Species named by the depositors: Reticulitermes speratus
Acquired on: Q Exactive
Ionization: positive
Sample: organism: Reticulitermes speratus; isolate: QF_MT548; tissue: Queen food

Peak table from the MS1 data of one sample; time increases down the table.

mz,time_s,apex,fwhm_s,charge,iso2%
336.909,1235,2.4e4,27,-,-
314.850,1235,2.3e4,22,-,-
347.946,1237,1.2e5,13,-,-
355.877,1237,1.2e5,15,-,-
331.974,1237,9.4e4,19,-,-
287.889,1237,8.9e4,15,-,-
404.817,1237,7.5e4,14,-,-
371.851,1237,7.4e4,12,-,-
398.812,1237,6.3e4,10,-,-
332.960,1237,6.0e4,17,-,-
289.990,1237,5.9e4,17,-,-
358.996,1237,5.2e4,17,-,-
466.800,1237,4.3e4,16,-,-
326.920,1237,4.1e4,20,-,-
369.808,1237,3.4e4,28,-,-
318.943,1237,3.2e4,20,-,-
332.911,1237,3.1e4,12,-,-
400.812,1237,2.9e4,30,-,-
366.865,1237,2.7e4,55,-,-
437.795,1237,2.5e4,39,-,-
453.770,1237,2.4e4,42,-,-
360.954,1237,2.4e4,67,-,-
346.938,1237,2.3e4,12,-,-
384.838,1239,2.6e4,43,-,-
304.282,1239,2.4e4,19,-,-
744.584,1243,2.5e4,24,-,-
298.347,1244,9.0e4,13,-,-
341.342,1244,4.4e4,8,-,-
373.901,1244,2.4e4,172,-,-
304.306,1246,9.7e4,12,-,-
351.337,1246,2.3e4,8,-,-
287.274,1246,2.3e4,7,-,-
377.018,1250,1.2e5,11,-,-
359.947,1250,9.0e4,7,-,-
373.963,1250,7.4e4,9,-,-
392.994,1250,6.2e4,9,-,-
327.919,1250,5.3e4,7,-,-
359.993,1250,5.0e4,7,-,-
446.291,1250,2.5e4,31,-,-
354.932,1250,2.5e4,9,-,-
